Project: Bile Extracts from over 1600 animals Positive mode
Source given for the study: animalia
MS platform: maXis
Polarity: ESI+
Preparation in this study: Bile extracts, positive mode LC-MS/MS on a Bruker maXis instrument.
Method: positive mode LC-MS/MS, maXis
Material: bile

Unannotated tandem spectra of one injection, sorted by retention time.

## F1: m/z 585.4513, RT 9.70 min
peak|m/z (Th)|norm. int. (%)
1|158.9662|3
2|184.1241|3
3|256.9232|3
4|296.1754|3
5|301.2064|3
6|311.2547|3
7|333.1639|3
8|334.2409|3
9|529.3896|12
10|530.3821|4
11|583.4659|3
12|583.5013|3
13|585.4497|100

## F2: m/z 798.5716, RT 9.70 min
peak|m/z (Th)|norm. int. (%)
1|226.9575|4
2|672.6281|100
3|673.6121|29
4|674.6450|11

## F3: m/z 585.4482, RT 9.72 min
peak|m/z (Th)|norm. int. (%)
1|122.9861|7
2|135.0044|12
3|200.9413|8
4|216.8999|6
5|226.9423|8
6|298.9808|6
7|300.2930|6
8|310.2269|5
9|387.2776|6
10|485.3512|5
11|529.3815|11
12|530.3625|6
13|582.4642|8
14|585.4482|100

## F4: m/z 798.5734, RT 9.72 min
peak|m/z (Th)|norm. int. (%)
1|216.9265|5
2|226.9451|6
3|672.6277|100
4|673.6315|48
5|674.6404|12

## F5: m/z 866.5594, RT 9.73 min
peak|m/z (Th)|norm. int. (%)
1|145.9190|5
2|148.9416|12
3|206.8926|5
4|216.8786|10
5|216.9207|100
6|218.8909|13
7|218.9245|14
8|219.0471|6
9|226.9367|13
10|250.8268|4
11|261.1492|4
12|270.9800|10
13|313.2136|4
14|315.0006|7
15|352.9005|6
16|672.5793|9
17|672.6347|37
18|673.6231|8
19|674.6249|4

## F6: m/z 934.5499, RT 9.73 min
peak|m/z (Th)|norm. int. (%)
1|158.9408|4
2|158.9644|5
3|216.9224|100
4|218.8750|4
5|218.9193|33
6|226.9488|7
7|260.9449|5
8|270.9678|4
9|284.9073|12
10|326.8999|5
11|396.9250|4
12|672.5630|8
13|672.6276|28
14|673.5579|4
15|673.6270|17
16|674.6467|5

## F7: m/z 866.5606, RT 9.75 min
peak|m/z (Th)|norm. int. (%)
1|148.9305|8
2|216.9223|100
3|217.9309|6
4|218.9111|24
5|226.9555|15
6|255.9730|5
7|270.9843|5
8|400.8247|5
9|417.3655|5
10|422.8778|6
11|447.8925|6
12|672.5490|7
13|672.6223|22
14|673.6193|15
15|797.6469|5

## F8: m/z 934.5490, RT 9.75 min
peak|m/z (Th)|norm. int. (%)
1|216.9219|100
2|218.9171|17
3|226.9522|7
4|284.9087|9
5|672.6168|26
6|673.6297|16

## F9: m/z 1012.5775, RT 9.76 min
peak|m/z (Th)|norm. int. (%)
1|158.9659|25
2|200.9512|5
3|226.9511|100
4|294.9407|4
5|362.9356|7
6|672.5888|6
7|672.6374|7
8|673.6389|10

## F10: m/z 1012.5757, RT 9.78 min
peak|m/z (Th)|norm. int. (%)
1|158.9677|17
2|216.9212|6
3|226.9492|100
4|227.9542|6
5|294.9309|5
6|362.9294|7
7|672.6226|12

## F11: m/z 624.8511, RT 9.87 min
peak|m/z (Th)|norm. int. (%)
1|135.0076|4
2|148.9360|4
3|158.9635|21
4|176.0750|4
5|200.9525|5
6|216.9225|46
7|218.9142|12
8|226.9515|69
9|258.1577|5
10|264.2638|5
11|290.9315|5
12|310.0127|7
13|331.9483|7
14|338.2731|4
15|382.2921|4
16|393.9729|4
17|413.9716|5
18|455.9711|5
19|476.0056|5
20|477.9866|10
21|478.9936|7
22|539.9962|14
23|541.0271|5
24|553.3871|6
25|558.0118|6
26|560.5114|6
27|622.0261|100
28|623.0229|30

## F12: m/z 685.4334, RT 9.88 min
peak|m/z (Th)|norm. int. (%)
1|685.4331|100

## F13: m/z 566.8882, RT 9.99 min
peak|m/z (Th)|norm. int. (%)
1|97.1053|5
2|158.9639|48
3|226.9512|67
4|252.2706|9
5|253.2732|4
6|264.2105|5
7|264.2674|100
8|265.2717|19
9|282.2536|7
10|282.2836|15
11|294.9261|4

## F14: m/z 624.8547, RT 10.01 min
peak|m/z (Th)|norm. int. (%)
1|158.9631|26
2|162.0476|5
3|200.9152|5
4|200.9584|5
5|215.0206|4
6|216.9218|54
7|218.9260|22
8|226.9520|71
9|284.9143|5
10|311.2878|4
11|333.9605|6
12|351.9567|8
13|352.8854|6
14|354.9008|4
15|373.9552|5
16|395.9560|5
17|413.9941|5
18|415.9597|5
19|455.9875|4
20|476.0016|8
21|477.9938|11
22|539.9208|8
23|540.0128|32
24|557.9930|5
25|622.0316|100
26|622.9419|5
27|623.0316|23

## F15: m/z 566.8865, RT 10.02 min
peak|m/z (Th)|norm. int. (%)
1|134.9999|6
2|158.9636|52
3|162.0379|5
4|226.9516|100
5|227.9517|9
6|252.2637|7
7|264.2676|52
8|265.2585|5
9|265.2739|6
10|282.2704|7
11|283.2403|4
12|284.2966|10
13|294.9336|7
14|461.4518|5
15|563.3483|5

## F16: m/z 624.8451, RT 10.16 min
peak|m/z (Th)|norm. int. (%)
1|135.0027|5
2|158.9647|41
3|166.9995|4
4|216.9233|41
5|218.9150|10
6|226.9491|60
7|246.1209|5
8|264.2732|6
9|286.9962|5
10|352.9003|4
11|373.9339|4
12|413.9865|4
13|458.9786|5
14|475.9918|4
15|477.9797|7
16|527.4252|4
17|540.0110|22
18|622.0245|100
19|623.0332|27

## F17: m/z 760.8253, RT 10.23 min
peak|m/z (Th)|norm. int. (%)
1|158.9640|20
2|216.9202|52
3|218.9208|13
4|226.9507|100
5|270.9706|5
6|294.9380|4
7|352.8959|15
8|420.8842|8
9|693.5244|4
10|757.5234|4
11|757.6108|6
12|758.5535|4
13|758.6262|5

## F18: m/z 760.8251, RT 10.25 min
peak|m/z (Th)|norm. int. (%)
1|120.0029|5
2|134.9993|6
3|158.9623|10
4|176.0700|5
5|200.9524|6
6|216.9192|36
7|218.9230|24
8|226.9525|100
9|227.9532|6
10|244.9800|4
11|270.9748|5
12|284.9195|6
13|286.9659|5
14|294.9366|9
15|352.8573|7
16|352.9037|18
17|362.9225|6
18|420.8817|13
19|757.6007|6
20|758.6199|7

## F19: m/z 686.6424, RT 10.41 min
peak|m/z (Th)|norm. int. (%)
1|107.9559|5
2|123.1195|4
3|158.9498|5
4|167.0563|6
5|216.9207|12
6|218.8993|9
7|218.9223|7
8|225.0464|16
9|226.0499|5
10|226.9518|17
11|239.0974|10
12|241.0869|6
13|244.0173|5
14|299.0682|10
15|342.0183|5
16|355.0657|6
17|359.0222|10
18|360.0350|14
19|361.0322|5
20|413.2742|5
21|418.9797|6
22|429.0105|6
23|429.0905|7
24|617.5198|5
25|618.5138|6
26|683.5830|5
27|683.6429|5
28|686.6430|100

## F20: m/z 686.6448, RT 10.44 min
peak|m/z (Th)|norm. int. (%)
1|134.9984|4
2|167.0536|10
3|200.9327|4
4|204.9893|4
5|216.9208|9
6|218.9180|5
7|222.0867|4
8|226.9491|10
9|239.0933|10
10|240.0711|6
11|260.9392|4
12|280.9265|4
13|285.9720|4
14|359.0296|14
15|361.0251|4
16|418.9785|4
17|617.5211|4
18|684.5699|4
19|686.6476|100

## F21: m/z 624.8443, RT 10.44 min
peak|m/z (Th)|norm. int. (%)
1|134.0225|4
2|149.0202|5
3|158.9576|26
4|176.0684|11
5|191.9229|5
6|204.0596|4
7|216.8878|6
8|216.9216|27
9|217.0494|6
10|218.9218|9
11|226.9052|10
12|226.9524|69
13|264.2708|13
14|270.9692|6
15|283.2655|7
16|284.9184|4
17|285.0052|5
18|294.9065|5
19|352.9004|6
20|354.9467|6
21|393.9286|10
22|395.9511|4
23|455.9905|6
24|475.9949|6
25|540.0109|24
26|558.0266|6
27|622.0319|100
28|623.0367|33

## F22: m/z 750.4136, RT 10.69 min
peak|m/z (Th)|norm. int. (%)
1|135.0037|7
2|158.9638|4
3|162.0478|5
4|177.0027|4
5|216.9216|7
6|226.9505|26
7|270.9696|12
8|342.0398|5
9|616.5656|33
10|617.5652|14
11|618.5340|4
12|678.6083|6
13|679.5811|4
14|686.5546|7
15|686.6333|24
16|686.7128|5
17|693.3289|9
18|709.1288|5
19|709.2545|12
20|709.3826|100
21|710.2859|9
22|710.3856|66
23|711.3782|79
24|712.3891|17
25|713.3860|5
26|750.4091|6

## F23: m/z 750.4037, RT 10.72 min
peak|m/z (Th)|norm. int. (%)
1|135.0053|11
2|158.9611|11
3|176.0597|5
4|216.9248|9
5|226.9530|27
6|227.9577|7
7|270.9793|19
8|271.9682|6
9|315.2298|4
10|348.9955|7
11|352.8928|5
12|616.4495|4
13|616.5807|20
14|617.5591|9
15|653.3202|6
16|686.5651|7
17|686.6411|46
18|687.6090|8
19|693.3259|6
20|694.3374|5
21|709.2141|6
22|709.3823|100
23|710.2671|9
24|710.3840|46
25|711.3831|55
26|712.3854|16
27|713.3817|7
28|750.3974|9

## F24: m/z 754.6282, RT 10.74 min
peak|m/z (Th)|norm. int. (%)
1|134.9929|6
2|158.9622|7
3|200.9495|5
4|216.9164|9
5|218.9179|9
6|226.9519|15
7|270.9862|7
8|616.5325|9
9|616.5791|10
10|617.5720|9
11|618.5671|6
12|686.4656|6
13|686.5284|6
14|686.6392|100
15|687.0172|5
16|687.4907|5
17|687.5394|5
18|687.6332|37
19|688.5934|7
20|688.6442|12
21|689.6570|6
22|709.3871|10
23|710.3754|12
24|711.3071|7
25|711.3655|18
26|712.3443|9
27|712.4106|6
28|713.3693|5

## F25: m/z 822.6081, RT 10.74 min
peak|m/z (Th)|norm. int. (%)
1|135.0065|9
2|158.9554|7
3|216.9177|16
4|218.9113|6
5|226.9014|7
6|226.9550|34
7|312.0282|6
8|347.0028|5
9|365.0291|6
10|425.1064|5
11|430.8171|5
12|525.9688|5
13|686.5424|16
14|686.6335|100
15|687.6248|35
16|688.6355|14
17|820.6025|10
18|820.6558|15
19|822.6025|5

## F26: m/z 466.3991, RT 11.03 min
peak|m/z (Th)|norm. int. (%)
1|118.9742|7
2|134.0115|5
3|135.0025|10
4|204.0175|4
5|217.0619|4
6|260.0555|4
7|466.4022|100

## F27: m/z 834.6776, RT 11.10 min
peak|m/z (Th)|norm. int. (%)
1|135.0044|7
2|158.9617|14
3|200.9506|6
4|218.9172|4
5|226.8933|4
6|226.9510|100
7|270.9483|7
8|270.9762|8
9|294.9296|11
10|362.9230|16
11|430.9024|12
12|498.9137|7
13|832.5405|4
14|834.6702|45

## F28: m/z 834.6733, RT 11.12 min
peak|m/z (Th)|norm. int. (%)
1|158.9359|7
2|158.9650|15
3|200.9705|5
4|216.9261|13
5|218.9141|7
6|226.9491|100
7|227.9453|6
8|243.9066|5
9|270.9799|12
10|294.9324|21
11|327.2327|5
12|334.8636|5
13|362.9211|16
14|369.1637|4
15|425.1366|5
16|430.9092|14
17|435.0947|5
18|514.9258|5
19|630.5765|7
20|733.9781|5
21|831.5978|9
22|832.5933|7
23|834.6699|52

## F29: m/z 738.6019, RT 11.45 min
peak|m/z (Th)|norm. int. (%)
1|106.0794|5
2|134.9982|5
3|158.9579|9
4|176.0574|8
5|200.9554|5
6|226.9482|22
7|270.9755|8
8|293.0447|6
9|299.0351|6
10|352.2824|5
11|649.5839|5
12|670.3812|5
13|670.4655|6
14|670.6081|100
15|671.6038|47
16|672.6104|19
17|674.5569|9
18|674.6055|21
19|735.6033|7

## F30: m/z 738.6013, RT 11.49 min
peak|m/z (Th)|norm. int. (%)
1|134.0205|4
2|135.0060|8
3|158.9657|8
4|226.9547|15
5|670.4705|6
6|670.6105|100
7|671.4634|4
8|671.5014|5
9|671.6223|46
10|672.5460|7
11|672.6240|13
12|674.6089|18

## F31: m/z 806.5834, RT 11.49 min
peak|m/z (Th)|norm. int. (%)
1|158.9644|4
2|216.9277|4
3|226.9504|15
4|270.9742|5
5|670.4946|13
6|670.6141|100
7|671.5364|11
8|671.6164|50
9|672.5287|4
10|672.6180|17
11|674.6092|9

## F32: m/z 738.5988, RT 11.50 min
peak|m/z (Th)|norm. int. (%)
1|226.9491|9
2|270.9773|5
3|670.6100|100
4|671.6154|58
5|672.6172|18
6|674.6163|13

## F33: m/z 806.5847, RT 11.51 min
peak|m/z (Th)|norm. int. (%)
1|135.0047|6
2|218.9229|4
3|226.9502|9
4|270.9789|8
5|362.9238|5
6|670.6111|100
7|671.6116|57
8|672.6181|14
9|673.5995|4
10|674.5580|4
11|674.6155|7

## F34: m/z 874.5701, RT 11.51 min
peak|m/z (Th)|norm. int. (%)
1|107.9603|4
2|135.0005|6
3|158.9627|82
4|200.9553|6
5|216.9163|5
6|226.9516|100
7|270.9736|14
8|370.9262|5
9|670.6191|26
10|671.6127|12

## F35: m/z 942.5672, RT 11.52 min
peak|m/z (Th)|norm. int. (%)
1|158.9364|7
2|158.9641|33
3|226.9496|100
4|270.9785|7
5|294.9378|21
6|362.9278|4
7|430.9040|5
8|670.6178|17
9|671.6141|5

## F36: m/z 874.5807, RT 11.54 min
peak|m/z (Th)|norm. int. (%)
1|135.0040|12
2|158.9634|86
3|226.8957|9
4|226.9509|100
5|270.9772|5
6|294.9314|5
7|430.9071|5
8|498.8828|4
9|670.6119|32
10|671.6169|8
11|672.5689|5

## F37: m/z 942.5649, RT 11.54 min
peak|m/z (Th)|norm. int. (%)
1|158.9643|24
2|226.9513|100
3|270.9751|8
4|294.9298|11
5|670.6151|21
6|671.6121|8
7|672.5820|5

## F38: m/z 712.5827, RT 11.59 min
peak|m/z (Th)|norm. int. (%)
1|158.9596|12
2|178.9663|4
3|226.9443|13
4|236.9880|6
5|270.9867|7
6|286.0399|4
7|437.1795|6
8|510.2889|4
9|573.5359|5
10|575.5200|5
11|644.3974|8
12|644.5894|100
13|645.4821|7
14|645.5960|75
15|646.5843|9
16|710.5972|5

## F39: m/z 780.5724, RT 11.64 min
peak|m/z (Th)|norm. int. (%)
1|153.1650|6
2|158.9595|15
3|200.9497|7
4|216.9258|6
5|226.8709|9
6|226.9526|27
7|270.9727|12
8|309.9904|5
9|373.2318|6
10|431.7860|6
11|437.2040|7
12|438.3044|6
13|510.2717|6
14|644.5927|100
15|645.4987|8
16|645.5897|46
17|646.5820|10
18|711.5516|7
19|713.5469|6

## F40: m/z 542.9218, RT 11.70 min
peak|m/z (Th)|norm. int. (%)
1|120.9750|5
2|132.9880|8
3|134.0192|7
4|134.9662|6
5|135.0020|100
6|158.9653|7
7|200.9525|19
8|200.9999|5
9|202.9886|5
10|203.0329|6
11|226.9435|8
12|253.9838|4
13|269.0040|6
14|269.9608|7
15|270.9737|13
16|321.9553|5
17|540.3421|4
18|540.4578|9
19|540.5541|57

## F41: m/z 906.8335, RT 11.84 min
peak|m/z (Th)|norm. int. (%)
1|135.0018|6
2|158.9628|9
3|226.9505|100
4|227.9566|5
5|270.9763|5
6|294.9389|10
7|298.0235|6
8|362.9225|30
9|430.9113|21
10|498.9012|6

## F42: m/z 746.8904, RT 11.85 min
peak|m/z (Th)|norm. int. (%)
1|130.9750|6
2|132.9863|7
3|135.0047|59
4|158.9632|13
5|200.9217|9
6|200.9515|42
7|202.9774|9
8|216.9138|6
9|226.9524|50
10|268.9345|6
11|270.0053|7
12|270.9786|100
13|271.9804|7
14|336.9248|12
15|340.9621|6
16|341.1389|6
17|362.9260|13
18|406.9497|7
19|474.9384|11
20|609.4131|6
21|676.6268|6

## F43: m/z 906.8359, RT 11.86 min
peak|m/z (Th)|norm. int. (%)
1|158.9638|7
2|226.9519|100
3|227.9448|7
4|294.9440|11
5|362.9268|28
6|430.8668|5
7|430.9147|26
8|498.9109|7

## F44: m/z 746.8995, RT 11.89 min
peak|m/z (Th)|norm. int. (%)
1|134.9999|17
2|144.0387|5
3|158.9697|15
4|160.0398|8
5|185.1024|5
6|200.9542|30
7|203.0034|9
8|225.0973|6
9|226.9538|64
10|270.9781|100
11|271.9872|6
12|273.9883|6
13|294.9399|6
14|309.0240|6
15|313.9969|5
16|336.9298|6
17|336.9959|5
18|338.9578|7
19|340.0491|5
20|372.8987|7
21|406.8812|6
22|406.9517|8
23|560.9022|5
24|743.6826|6

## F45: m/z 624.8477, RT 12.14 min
peak|m/z (Th)|norm. int. (%)
1|158.9677|22
2|200.9555|11
3|216.9219|32
4|218.9203|28
5|226.9525|62
6|265.9210|5
7|284.1794|5
8|287.9432|5
9|331.9554|5
10|340.2408|5
11|351.9645|4
12|353.9706|5
13|393.9600|6
14|413.9788|5
15|415.9754|6
16|455.9923|6
17|478.0032|6
18|510.2773|4
19|539.9462|6
20|539.9686|7
21|540.0119|24
22|541.0064|6
23|621.8382|5
24|621.9412|16
25|622.0275|100
26|623.0278|26

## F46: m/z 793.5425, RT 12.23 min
peak|m/z (Th)|norm. int. (%)
1|146.9833|16
2|158.9656|25
3|200.9276|10
4|200.9485|23
5|216.9226|6
6|226.9514|100
7|317.8995|10
8|336.9212|28
9|362.9268|23
10|385.8885|15
11|404.8774|6
12|404.9131|13
13|405.9200|6
14|430.9237|9
15|472.9098|16
16|540.8790|11
17|542.4850|61
18|543.4932|19
19|605.5470|7
20|608.8782|6
21|666.4840|64
22|667.4905|31
23|668.4937|7
24|676.8543|6
25|725.4592|7
26|725.5559|56
27|726.5591|21
28|727.5326|6

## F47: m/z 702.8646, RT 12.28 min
peak|m/z (Th)|norm. int. (%)
1|158.9643|23
2|184.0721|62
3|226.9506|100
4|362.9243|8
5|430.9119|4

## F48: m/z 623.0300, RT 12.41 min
peak|m/z (Th)|norm. int. (%)
1|125.9929|6
2|269.9334|8
3|274.9252|5
4|287.9470|9
5|289.9331|8
6|290.9327|5
7|291.9299|8
8|329.9546|5
9|331.9525|15
10|349.9632|6
11|351.9592|16
12|353.9657|6
13|393.9681|23
14|395.9648|6
15|413.9745|15
16|414.9578|7
17|415.9784|11
18|416.9620|6
19|455.9222|5
20|455.9806|19
21|457.9814|7
22|475.9901|22
23|477.9864|43
24|478.9894|8
25|540.0037|100
26|541.0088|14
27|558.0159|46
28|623.0300|100

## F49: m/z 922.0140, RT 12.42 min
peak|m/z (Th)|norm. int. (%)
1|98.0636|6
2|149.1343|5
3|184.0696|21
4|218.9189|6
5|226.9529|8
6|301.1399|9
7|315.2456|6
8|337.2401|7
9|428.1927|6
10|728.7542|6
11|922.0106|100

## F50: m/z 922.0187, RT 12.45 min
peak|m/z (Th)|norm. int. (%)
1|158.9592|5
2|273.9160|5
3|584.8152|5
4|602.7756|4
5|888.3610|5
6|922.0112|100

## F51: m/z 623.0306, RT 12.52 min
peak|m/z (Th)|norm. int. (%)
1|247.9307|4
2|287.9464|5
3|289.9410|9
4|329.9565|5
5|331.9510|14
6|351.9576|9
7|353.9644|4
8|393.9676|22
9|395.9630|5
10|413.9746|14
11|415.9732|14
12|455.9862|15
13|475.9953|24
14|477.9900|44
15|478.9898|4
16|540.0045|100
17|541.0099|12
18|558.0133|30
19|559.0214|4
20|623.0330|91
